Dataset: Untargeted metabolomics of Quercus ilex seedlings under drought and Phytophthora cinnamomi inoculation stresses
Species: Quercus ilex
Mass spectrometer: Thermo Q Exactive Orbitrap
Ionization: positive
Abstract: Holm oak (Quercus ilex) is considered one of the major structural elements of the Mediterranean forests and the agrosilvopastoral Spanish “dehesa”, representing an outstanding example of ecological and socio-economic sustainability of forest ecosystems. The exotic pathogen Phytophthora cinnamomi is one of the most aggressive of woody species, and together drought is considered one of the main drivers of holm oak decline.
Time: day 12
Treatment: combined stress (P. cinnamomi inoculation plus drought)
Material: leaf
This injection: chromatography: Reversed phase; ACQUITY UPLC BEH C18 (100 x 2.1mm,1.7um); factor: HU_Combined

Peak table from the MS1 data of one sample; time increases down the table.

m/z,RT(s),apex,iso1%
162.1233,30,2.0e6,-
74.0962,30,1.9e6,-
238.0375,30,1.7e6,-
483.0766,30,1.7e6,-
173.0917,30,1.6e6,-
227.0909,30,1.5e6,-
217.1290,30,1.4e6,-
86.0962,30,1.3e6,-
131.0700,30,1.3e7,-
150.0773,30,8.0e6,-
148.0965,30,7.6e6,-
206.1020,30,7.4e6,-
143.0700,30,5.6e6,-
233.1128,30,5.3e6,-
219.0971,30,4.7e6,-
194.1173,30,4.7e6,-
220.1176,30,4.4e6,-
137.0586,30,4.2e6,-
93.0333,30,4.0e6,-
198.0758,30,3.7e6,-
199.0634,30,3.6e6,-
161.0998,30,3.4e6,-
215.1387,30,2.9e6,-
182.0808,30,2.8e6,-
174.1122,30,2.5e6,-
303.0131,30,2.5e6,-
189.1231,30,2.5e6,-
189.0501,30,2.4e6,-
248.1126,30,2.3e6,-
335.0393,30,2.2e6,-
935.0774,30,2.2e6,-
242.1017,30,2.2e6,-
260.1125,30,2.2e6,-
314.0912,30,2.2e6,-
71.0489,30,2.1e6,-
396.1495,30,2.1e6,-
241.0372,30,2.1e6,-
265.0914,30,2.0e6,-
359.1000,30,2.0e6,-
126.0548,30,2.0e6,-
867.2120,30,1.8e6,54
187.1073,30,1.6e6,-
115.0752,30,1.6e6,-
125.0708,30,1.5e6,-
161.0805,30,1.5e6,-
230.1131,30,1.4e6,-
158.1173,30,1.4e6,-
129.1018,30,1.4e6,-
108.0806,30,1.4e6,-
398.1651,30,1.3e6,-
183.0683,30,1.1e7,-
188.0914,30,8.7e6,-
162.0757,30,6.6e6,-
149.0442,30,5.7e6,-
197.0475,30,4.7e6,-
133.0493,30,4.6e6,-
497.0918,30,4.1e6,27
156.0652,30,3.8e6,-
158.1536,30,2.8e6,-
128.0703,30,2.7e6,-
109.0647,30,2.7e6,-
263.0875,30,2.6e6,-
192.0499,30,2.5e6,-
315.0707,30,2.0e6,-
227.0580,30,2.0e6,-
181.0526,30,1.9e6,-
262.0917,30,1.8e6,-
153.0577,30,1.8e6,-
224.0912,30,1.6e6,-
240.0862,30,1.6e6,-
178.1223,30,1.4e6,-
241.0737,31,4.5e6,-
262.1281,31,4.0e6,-
119.0335,31,1.9e6,-
89.0231,31,1.5e6,-
189.0756,31,1.4e6,-
173.0554,31,8.5e6,9
289.0682,31,4.7e6,-
131.0102,31,4.1e6,-
172.0601,31,3.2e6,-
153.0543,31,3.1e6,-
226.1280,31,2.6e6,-
307.0798,31,2.1e6,-
649.2178,31,1.9e6,-
310.1492,31,6.5e6,17
238.1281,31,5.3e6,13
298.1492,31,4.2e6,-
245.0764,31,2.3e6,-
158.0921,31,2.1e6,-
328.1597,31,1.5e6,-
253.0233,31,1.5e6,-
72.0806,32,1.0e7,6
202.0707,32,5.8e6,-
395.1154,32,4.8e6,-
158.0809,32,4.1e6,-
160.0601,32,2.1e6,-
206.0655,32,2.0e6,-
113.0343,32,5.4e6,-
274.0917,32,4.3e6,-
211.0634,32,1.9e6,-
123.0472,32,1.8e6,-
177.0058,32,1.8e6,-
293.0980,32,1.5e6,-
79.0210,32,1.5e6,-
247.1284,32,1.3e6,-
193.0622,32,2.6e6,-
200.0549,32,2.0e6,-
407.1154,33,9.6e6,16
193.0632,33,1.6e6,-
305.0844,33,2.9e6,-
189.0728,33,2.1e6,-
159.0625,33,5.4e6,-
340.1233,33,4.9e6,18
345.0790,33,4.8e6,15
291.9872,33,2.3e6,-
321.1153,33,1.6e6,-
173.0414,34,1.6e6,-
89.0595,35,4.7e6,-
321.9614,35,1.8e6,-
233.9454,35,2.0e6,-
500.1029,37,1.6e6,25
102.1276,38,2.9e6,-
357.0448,38,1.6e6,14
123.0551,39,4.9e6,8
185.0413,39,1.7e6,-
229.1544,39,5.9e6,11
233.1129,40,3.4e6,11
140.0704,40,1.3e6,-
103.0752,40,1.8e6,-
143.0677,40,4.3e6,6
85.0646,41,4.0e6,6
150.0773,42,3.3e6,6
147.0286,42,3.0e6,6
193.0341,42,1.8e6,-
215.0160,42,1.3e7,7
210.0606,42,5.8e6,-
129.0180,42,5.5e6,7
139.0024,42,3.1e6,7
175.0234,42,2.5e6,-
111.0075,42,1.3e6,-
152.0704,42,4.8e6,6
291.9509,42,1.9e6,-
332.1337,44,6.5e6,16
152.0316,45,1.9e6,-
131.0531,45,2.7e6,13
259.0922,45,1.8e6,13
191.0215,45,1.3e6,-
154.0497,47,1.3e6,-
101.0232,48,4.4e6,-
177.0755,48,3.5e6,9
240.1439,48,5.4e6,10
195.0862,48,3.3e6,9
212.1126,49,1.5e6,-
147.0439,49,2.6e6,-
344.1336,49,2.6e6,19
376.1598,49,2.0e6,18
136.0756,50,1.2e7,8
123.0439,50,4.6e6,-
119.0490,50,2.3e6,9
207.0861,51,2.7e6,11
138.0912,51,5.7e6,10
229.0680,52,2.8e6,9
231.0836,52,4.7e6,9
226.1282,53,2.1e6,-
188.0551,53,1.5e6,-
169.0467,53,3.9e6,8
130.0578,54,1.6e6,9
143.0337,56,4.0e6,7
286.0919,58,5.6e6,-
171.0261,58,2.5e6,-
151.0388,59,1.3e6,-
129.0181,59,3.5e6,7
113.0231,60,3.0e6,6
141.9584,60,2.0e6,-
115.0056,60,1.5e6,-
171.0288,60,1.5e6,-
649.2180,61,1.6e6,27
202.0708,62,2.0e6,-
86.0963,62,7.4e6,6
319.0997,63,1.6e6,-
284.0987,64,5.5e6,12
302.0868,64,4.4e6,13
152.0565,64,2.8e6,-
129.0545,64,1.2e7,-
237.0731,64,5.4e6,11
212.0915,64,1.4e6,-
179.0701,65,8.3e6,-
137.0596,65,5.3e6,-
197.0807,65,2.0e6,11
102.9701,65,2.0e6,-
102.9701,67,2.0e6,-
294.1545,67,4.0e6,14
129.0545,67,1.1e7,-
184.0602,67,4.7e6,-
201.0731,69,2.3e6,-
345.0813,70,3.8e6,15
102.9701,70,2.0e6,-
170.0809,70,2.0e6,-
188.0915,71,6.8e6,-
935.0778,73,2.7e6,46
